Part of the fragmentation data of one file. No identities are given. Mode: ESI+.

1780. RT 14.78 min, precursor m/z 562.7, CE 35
395.5	2
413.0	4
434.3	1
435.1	6
449.0	2
452.9	2
471.3	1
480.7	3
488.9	1
489.9	4
490.6	1
498.6	3
501.7	5
517.1	2
544.8	13
545.5	11
553.8	100
554.5	21

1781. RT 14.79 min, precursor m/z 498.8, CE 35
204.9	8
313.7	11
349.0	16
371.0	44
388.0	6
388.8	20
406.2	7
425.0	18
431.0	5
435.1	15
435.9	17
439.3	7
440.7	6
453.5	9
454.2	6
461.0	6
480.2	6
481.0	19
482.2	8
490.2	100
491.0	43
498.8	6

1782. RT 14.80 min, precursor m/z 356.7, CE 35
168.1	23
169.0	36
227.9	42
229.0	24
236.9	21
239.0	22
242.9	49
246.8	40
252.0	63
269.8	100
282.1	29
282.9	44
284.0	30
286.0	34
286.9	18
288.9	29
311.0	60
312.2	24
328.3	39
329.0	23
338.1	19
339.1	29

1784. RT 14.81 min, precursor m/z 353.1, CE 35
183.9	7
216.0	9
218.8	13
224.8	100
225.7	20
226.9	35
228.8	8
230.0	8
242.8	25
244.2	14
244.9	17
263.0	10
279.0	11
284.9	7
288.9	43
296.9	79
314.9	17
325.0	7
333.0	6
334.9	19
342.8	7
353.0	10

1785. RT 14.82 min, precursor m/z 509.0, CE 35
215.0	8
232.6	2
297.0	4
307.2	3
321.0	2
345.0	19
359.0	5
362.7	2
375.9	2
381.0	23
398.8	5
417.0	3
435.0	100
441.0	2
444.7	2
465.3	2
490.3	2
491.1	8
492.1	3
499.5	4
500.6	12
508.8	2

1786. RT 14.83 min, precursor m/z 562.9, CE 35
317.3	1
395.4	3
413.0	4
435.1	6
449.0	2
452.9	2
471.4	2
473.1	1
480.7	3
489.1	3
489.9	3
490.6	1
498.4	3
499.0	2
501.6	8
517.1	1
545.0	23
546.0	2
553.8	100
554.6	33

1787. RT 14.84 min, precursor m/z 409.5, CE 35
207.8	49
259.0	42
276.6	19
280.9	50
282.0	20
294.2	75
298.8	21
299.7	20
334.9	21
345.3	19
346.1	36
347.1	27
349.0	25
350.2	29
351.8	100
353.0	22
365.0	32
368.8	27
370.0	20
391.1	28
392.1	40
409.7	22

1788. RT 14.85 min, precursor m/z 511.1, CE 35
307.2	11
317.1	25
325.9	16
345.1	56
347.0	12
361.1	17
383.0	65
395.3	21
400.7	23
418.8	12
420.9	12
437.0	24
446.9	10
450.7	10
453.0	27
490.6	10
492.6	33
493.3	16
494.5	9
501.7	100
502.6	19
510.9	12

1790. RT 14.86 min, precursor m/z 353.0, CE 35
201.9	9
207.7	8
224.8	100
225.8	18
226.8	34
229.8	6
242.8	25
243.9	13
244.8	23
279.0	8
289.0	32
295.8	7
296.8	67
297.9	6
308.1	6
309.2	7
314.8	15
324.8	7
334.1	7
335.0	20
342.9	10
352.9	7

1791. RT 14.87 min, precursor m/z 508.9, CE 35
214.9	3
296.9	1
307.2	3
345.0	8
359.0	4
381.0	8
398.7	2
435.0	100
490.7	2
491.6	2
499.8	3
500.6	4

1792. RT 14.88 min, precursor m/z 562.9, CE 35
317.4	1
378.1	1
395.4	4
413.1	4
435.1	5
435.9	1
449.1	2
452.8	3
471.6	1
480.6	3
488.9	2
489.7	4
490.6	2
493.1	1
498.3	2
499.1	2
501.8	12
517.1	1
544.8	13
545.7	10
553.8	100
554.5	30

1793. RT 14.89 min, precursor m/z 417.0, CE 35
158.0	6
174.9	100
175.9	5
202.1	9
204.7	11
214.8	10
216.1	10
231.9	10
242.1	6
249.9	12
254.1	25
267.2	5
289.1	8
306.8	5
342.9	8
345.1	9
353.8	11
363.4	13
371.8	6
398.3	14
399.4	26
408.0	6

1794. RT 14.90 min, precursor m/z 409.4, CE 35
208.0	46
259.0	22
280.9	31
282.0	22
294.4	57
298.7	37
299.8	25
334.9	23
336.0	18
344.9	19
345.9	42
348.8	22
349.9	18
350.9	21
351.9	100
352.8	28
368.8	26
380.9	19
391.0	42
392.1	25
400.1	30
400.8	22

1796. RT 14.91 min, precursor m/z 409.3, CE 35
207.9	23
259.0	16
277.7	12
281.0	24
294.4	39
298.9	21
299.9	12
334.9	19
345.1	26
345.9	32
350.3	16
351.2	20
352.0	100
352.9	21
365.0	17
367.7	16
368.9	13
391.0	23
391.9	15
399.5	14
400.5	17
409.0	11

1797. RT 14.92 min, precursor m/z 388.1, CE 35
244.0	33
258.0	100
260.0	43
277.9	56
312.0	18
313.1	27
314.1	24
314.9	16
320.1	20
324.3	16
325.0	44
328.0	17
329.1	16
332.3	38
333.0	19
342.6	32
345.9	31
360.0	35
360.9	19
370.1	42
370.9	18
388.4	22

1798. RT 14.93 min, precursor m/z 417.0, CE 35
158.1	6
175.1	100
202.0	8
204.9	12
214.9	7
216.0	11
231.9	11
237.1	6
249.6	8
254.2	23
286.9	7
288.4	6
289.1	7
303.2	6
342.8	14
345.0	10
346.2	6
354.0	11
363.1	16
398.5	24
399.4	25
400.5	7

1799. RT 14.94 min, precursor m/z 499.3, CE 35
315.0	31
332.6	17
348.9	21
365.1	14
366.7	17
369.0	14
370.9	100
372.0	39
388.6	49
389.9	24
406.8	14
425.0	39
434.9	20
435.8	47
436.9	16
439.0	22
453.3	12
481.1	40
482.0	23
482.9	14
490.2	73
491.1	98

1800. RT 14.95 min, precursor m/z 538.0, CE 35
281.1	21
282.4	17
283.1	23
298.8	21
300.1	18
300.8	20
351.9	10
352.9	9
381.2	9
409.9	45
410.8	20
417.1	9
427.8	10
447.0	9
474.3	11
475.1	11
478.3	12
492.9	16
519.4	43
520.3	24
521.0	100
528.6	15

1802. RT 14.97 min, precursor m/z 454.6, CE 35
243.0	7
260.8	2
269.9	100
287.6	18
299.0	2
325.9	2
327.1	4
345.1	5
380.9	2
391.0	2
392.0	3
395.0	1
399.1	1
409.0	6
436.6	2
437.4	1
454.7	3

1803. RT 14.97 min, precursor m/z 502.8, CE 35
307.1	100
353.0	18
355.0	24
358.5	15
372.4	21
373.1	100
375.0	45
390.8	20
392.3	16
393.0	30
428.0	17
428.9	76
430.1	15
439.1	28
443.1	15
458.7	19
484.1	17
485.2	38
486.3	17
493.8	20
494.6	16
503.0	28

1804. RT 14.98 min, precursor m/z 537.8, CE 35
281.0	21
283.0	22
298.7	22
299.8	19
300.9	25
351.9	9
388.0	7
409.0	18
409.9	22
428.0	8
429.0	7
462.7	7
464.0	15
473.6	8
474.7	11
477.4	10
478.4	15
492.6	9
495.9	9
519.5	44
520.8	100
528.5	9

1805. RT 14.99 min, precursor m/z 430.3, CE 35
219.0	26
244.9	88
262.5	17
280.6	19
301.9	53
302.9	17
319.6	17
341.1	19
342.1	75
344.8	19
346.0	17
354.8	37
356.0	88
358.6	34
359.4	53
360.0	100
362.1	24
366.2	20
412.1	33
413.2	19
420.8	27
421.7	26

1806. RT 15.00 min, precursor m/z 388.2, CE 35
238.0	22
242.9	33
244.0	49
258.0	88
259.0	24
260.0	84
261.0	30
277.7	100
295.6	22
303.0	28
315.0	38
324.1	23
324.9	72
332.0	31
332.9	40
342.7	46
359.9	56
360.8	59
370.0	34
370.9	33
378.9	32
387.9	55

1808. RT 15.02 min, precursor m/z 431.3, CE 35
218.9	13
229.0	6
257.0	6
263.5	6
281.0	11
285.4	6
301.1	6
303.1	100
304.0	7
313.2	6
316.2	30
320.8	8
343.1	15
349.1	6
357.0	27
360.0	8
360.8	21
363.1	6
370.9	9
373.0	6
413.2	25
414.2	16

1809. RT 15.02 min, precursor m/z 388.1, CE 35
243.0	25
257.1	26
258.0	84
259.1	31
260.0	73
261.0	20
277.6	100
303.0	36
313.9	27
315.0	29
324.2	27
325.0	65
331.9	23
333.0	47
342.2	24
344.1	21
359.7	41
360.7	48
370.2	65
371.1	30
378.7	21
387.9	49

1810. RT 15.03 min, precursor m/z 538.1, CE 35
281.2	28
283.1	28
298.5	15
300.0	24
300.9	21
388.0	16
410.0	64
411.0	17
427.8	22
428.9	15
463.8	14
464.7	20
474.3	15
475.2	21
477.8	26
478.7	13
493.0	18
519.4	74
520.3	35
521.0	100
528.1	14
529.2	33

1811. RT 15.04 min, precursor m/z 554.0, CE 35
227.0	6
325.1	5
340.3	9
355.2	9
368.9	8
375.7	3
404.5	21
413.5	45
426.1	16
440.0	8
443.6	5
449.0	4
471.5	10
480.0	6
480.9	4
490.1	16
493.2	6
498.7	3
517.8	5
535.3	5
536.1	20
545.1	100

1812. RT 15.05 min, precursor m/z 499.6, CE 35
313.8	18
315.0	100
349.0	28
350.0	22
355.0	19
370.9	48
371.9	76
388.7	38
389.8	27
408.0	16
424.9	54
425.9	45
430.9	16
436.0	32
437.1	15
438.7	15
441.0	16
454.9	15
481.3	36
482.2	30
490.1	26
491.0	72

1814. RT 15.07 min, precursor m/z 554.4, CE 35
227.0	10
325.2	7
340.5	16
355.3	11
369.1	7
404.6	35
413.3	47
414.0	41
426.0	28
426.9	11
439.7	7
443.8	7
461.9	11
471.4	18
480.1	13
481.0	9
490.1	25
491.0	7
536.1	27
536.8	6
544.8	100
545.6	91

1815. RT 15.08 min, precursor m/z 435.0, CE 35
306.9	100
308.9	1
360.8	2
378.7	2

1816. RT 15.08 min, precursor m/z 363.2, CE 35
232.8	18
234.8	18
242.8	100
243.8	19
251.0	10
252.8	12
258.1	14
288.8	58
296.4	12
298.4	8
303.9	14
304.9	16
306.9	25
308.0	8
317.2	8
319.0	19
324.9	16
334.2	9
335.9	8
345.0	17
346.0	21
362.8	46

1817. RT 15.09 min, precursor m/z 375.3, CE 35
224.0	31
238.0	4
240.0	12
241.9	13
245.1	5
246.9	8
249.0	16
256.0	5
264.6	4
269.8	24
283.0	12
301.0	8
307.0	100
311.1	87
319.1	4
328.8	16
330.0	11
346.7	18
347.8	4
356.9	8
357.8	4
374.9	5

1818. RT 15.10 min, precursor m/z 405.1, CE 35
215.8	19
289.0	36
294.8	15
329.2	18
331.2	28
337.1	12
345.0	100
346.0	11
347.1	12
348.7	23
351.9	31
360.0	15
361.0	22
366.8	20
376.9	21
377.9	11
387.0	40
388.0	24
389.3	11
395.4	21
396.8	12
404.9	31

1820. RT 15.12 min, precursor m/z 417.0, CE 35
158.0	6
175.1	100
202.0	8
204.9	9
214.9	7
216.0	15
231.6	9
237.2	5
242.2	7
249.5	7
254.2	34
287.0	5
289.1	6
343.0	7
345.1	10
346.0	5
353.9	6
363.4	16
389.0	5
398.4	18
399.4	35
400.4	5

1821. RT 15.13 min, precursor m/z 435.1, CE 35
307.0	100
326.5	1
360.8	2
378.7	1

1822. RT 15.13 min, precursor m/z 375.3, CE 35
223.9	28
237.9	7
239.9	8
241.6	15
242.8	4
245.1	5
249.0	14
251.9	5
253.1	4
265.0	4
270.0	17
283.0	8
300.8	8
307.0	100
311.0	83
317.2	5
328.8	13
330.0	10
331.1	5
346.9	15
356.9	4
375.0	4

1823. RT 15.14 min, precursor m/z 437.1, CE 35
208.0	1
294.2	2
307.1	2
309.1	22
326.7	1
345.1	100
362.8	4
395.7	1
408.7	3
419.1	2

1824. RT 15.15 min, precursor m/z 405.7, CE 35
276.8	12
289.0	38
290.1	10
294.7	15
330.9	31
331.9	16
337.9	12
345.0	100
346.1	23
348.9	11
350.6	76
351.8	12
359.9	12
361.0	13
362.0	22
366.9	12
376.8	19
377.7	10
386.5	16
388.0	45
390.4	10
406.0	14

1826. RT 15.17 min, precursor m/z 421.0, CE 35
270.9	27
292.8	20
306.9	99
328.9	24
330.4	16
331.1	100
345.1	21
346.0	19
347.0	50
348.4	20
352.9	24
356.9	20
365.1	20
377.1	35
378.4	23
392.9	30
402.1	23
402.9	51
404.1	17
411.4	26
412.2	18
420.9	19

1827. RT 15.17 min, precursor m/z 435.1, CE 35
307.0	100
308.9	1
326.7	1
360.8	2
378.8	2

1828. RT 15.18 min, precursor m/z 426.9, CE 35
158.9	5
186.9	5
214.9	78
232.6	27
240.8	100
241.8	13
258.9	18
283.0	5
296.8	17
297.9	22
298.9	35
306.9	18
308.0	5
315.9	5
316.9	9
345.0	54
351.9	6
353.0	8
358.8	15
370.8	5
409.0	18
417.1	4

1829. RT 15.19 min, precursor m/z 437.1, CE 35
294.3	2
307.1	2
309.1	18
345.1	100
362.1	1
362.9	3
408.7	3
419.2	1

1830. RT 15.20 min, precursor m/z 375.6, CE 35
224.0	32
238.2	8
239.9	10
242.0	13
246.9	6
248.1	4
249.0	17
256.0	5
264.8	4
270.0	23
283.0	12
300.8	7
307.1	100
308.2	12
310.9	92
312.1	4
316.9	5
328.6	13
330.0	16
331.0	6
346.7	14
366.3	4

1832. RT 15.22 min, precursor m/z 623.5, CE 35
187.0	3
235.3	6
257.1	4
263.2	9
274.2	5
307.1	7
321.2	4
326.3	7
332.2	13
343.5	5
344.3	26
350.2	7
361.2	6
403.4	9
420.4	4
431.2	14
435.0	10
495.1	15
553.3	4
605.4	49
606.5	100
613.9	4

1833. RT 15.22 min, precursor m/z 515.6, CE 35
175.1	41
225.0	10
241.9	31
243.1	9
257.1	53
258.2	10
271.2	21
274.2	15
341.3	14
365.1	26
368.2	8
382.3	6
385.2	10
387.1	16
387.9	15
441.0	11
441.8	6
452.1	7
470.0	7
497.3	29
498.4	100
499.5	50

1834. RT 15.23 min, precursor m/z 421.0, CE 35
210.1	17
271.0	17
293.1	17
307.2	78
310.7	20
329.1	20
331.0	100
345.1	24
346.1	29
347.2	49
357.3	16
365.0	33
377.0	34
378.4	15
392.8	35
402.2	53
403.0	40
404.0	25
405.7	16
411.5	59
412.5	18
420.8	25

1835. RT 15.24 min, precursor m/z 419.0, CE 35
175.0	20
207.9	20
214.9	21
242.9	49
262.3	37
288.9	24
291.0	41
297.8	20
306.9	50
328.9	29
344.9	51
346.9	24
351.1	58
355.0	21
362.9	21
390.9	22
400.6	100
401.4	26
409.1	20
410.4	43
412.5	24
418.8	24

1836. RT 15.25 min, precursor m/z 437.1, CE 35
207.9	1
294.0	2
307.1	2
309.1	25
345.1	100
362.9	3
409.0	2
419.2	1

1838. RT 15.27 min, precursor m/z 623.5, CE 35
235.1	6
257.1	4
263.0	9
274.2	5
307.0	9
321.2	3
326.2	8
332.1	14
343.3	3
344.3	28
350.3	9
361.3	5
403.2	10
420.3	3
431.3	14
435.0	13
495.1	18
558.4	3
563.3	3
605.5	50
606.4	100
614.0	6

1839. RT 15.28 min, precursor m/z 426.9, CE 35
186.9	5
214.8	100
232.5	33
240.8	54
241.9	16
258.7	9
282.9	5
296.9	21
298.0	12
299.0	41
307.0	16
314.5	5
316.7	14
345.1	75
352.9	7
359.0	23
370.7	5
382.1	7
408.1	7
409.2	21
410.2	9
417.9	7

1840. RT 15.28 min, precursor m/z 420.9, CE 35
208.8	39
271.0	33
292.2	30
293.0	32
307.0	100
310.7	44
329.0	39
331.1	90
345.1	29
346.1	37
346.9	40
353.1	37
354.1	29
356.9	71
362.4	38
364.9	56
376.9	39
392.0	38
392.8	73
402.2	72
403.1	35
411.6	76

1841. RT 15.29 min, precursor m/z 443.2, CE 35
214.8	43
289.0	27
293.0	69
307.1	46
314.9	100
329.0	77
332.7	64
350.9	69
355.6	22
367.0	28
369.0	76
379.2	34
383.2	22
399.1	22
406.9	56
415.1	29
424.8	84
426.0	53
431.6	36
433.8	39
434.8	40
442.9	56

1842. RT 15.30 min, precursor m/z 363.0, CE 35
177.9	12
233.1	11
234.6	12
242.9	100
244.0	10
250.5	15
252.8	12
258.2	30
269.0	10
289.1	66
297.2	9
305.4	16
306.7	23
318.1	10
325.1	33
334.8	9
342.8	19
345.1	24
346.1	22
353.7	15
354.4	13
362.8	54

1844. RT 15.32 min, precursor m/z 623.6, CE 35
235.1	8
257.1	4
263.0	9
274.2	5
307.0	13
321.3	4
326.3	8
332.2	12
343.3	6
344.2	29
350.3	7
361.3	6
403.1	9
420.3	4
431.2	13
434.9	17
449.0	4
495.0	23
558.5	3
605.5	55
606.4	100
614.1	6

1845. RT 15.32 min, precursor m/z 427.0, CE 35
214.9	100
232.6	33
240.8	19
241.9	16
250.5	5
261.1	6
297.0	27
299.1	49
307.1	26
309.2	5
313.2	5
314.4	5
316.9	9
333.0	6
345.1	83
353.0	10
359.1	20
371.1	6
408.3	9
409.0	12
409.9	15
417.6	5

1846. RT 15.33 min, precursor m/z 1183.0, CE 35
823.0	29
864.6	21
882.5	21
889.8	23
973.0	16
986.9	19
1008.6	69
1016.4	56
1032.6	49
1054.6	91
1055.9	51
1090.7	53
1108.3	100

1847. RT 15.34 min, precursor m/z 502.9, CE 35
298.8	14
307.1	55
353.1	27
356.7	13
373.0	100
375.1	47
390.2	9
390.9	14
392.8	45
429.0	33
435.0	22
438.8	13
443.1	14
446.9	20
459.1	15
482.9	9
484.4	10
485.2	26
486.4	11
493.1	10
494.2	10
502.7	24

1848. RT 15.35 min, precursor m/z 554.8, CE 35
227.0	9
340.7	13
355.2	9
405.0	20
413.7	46
414.6	11
426.9	48
434.9	11
440.2	7
441.0	10
444.9	9
449.4	14
471.5	7
480.2	10
480.8	31
490.4	16
494.4	10
536.3	13
537.1	21
545.3	100
546.1	34
554.6	10

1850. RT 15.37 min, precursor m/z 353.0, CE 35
201.9	8
207.9	5
216.0	6
218.9	5
224.8	100
225.9	16
226.9	30
230.2	7
232.8	7
242.7	24
243.9	10
244.7	14
279.0	17
285.0	4
289.0	24
295.9	6
296.8	59
306.9	5
311.8	6
314.6	16
335.0	25
352.7	11

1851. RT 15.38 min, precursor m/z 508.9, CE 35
215.0	3
296.9	2
307.1	3
345.0	7
359.0	2
380.9	8
398.6	2
434.9	100
440.9	2
449.0	1
490.6	2
491.6	3
500.5	5

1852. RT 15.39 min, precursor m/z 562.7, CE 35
412.8	3
434.9	5
449.1	2
452.9	2
471.4	1
480.7	2
489.3	3
490.1	3
498.2	1
498.8	1
501.7	3
517.1	1
544.8	12
545.5	7
553.9	100

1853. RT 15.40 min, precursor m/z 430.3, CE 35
219.0	17
244.9	63
262.7	18
299.9	14
301.1	16
301.9	27
320.8	18
341.1	27
342.0	53
345.0	30
346.0	19
355.0	35
356.0	62
357.0	18
358.6	41
359.7	100
362.2	21
401.7	17
412.0	23
413.1	20
420.7	24
421.4	19

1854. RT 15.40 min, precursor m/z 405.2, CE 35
254.9	12
270.9	12
276.9	18
289.0	30
294.4	11
330.9	23
333.3	12
340.5	12
341.2	11
345.0	100
347.0	12
348.8	19
350.7	10
351.9	17
360.0	16
360.9	17
362.0	12
376.7	18
386.7	28
388.1	27
394.9	10
396.0	16
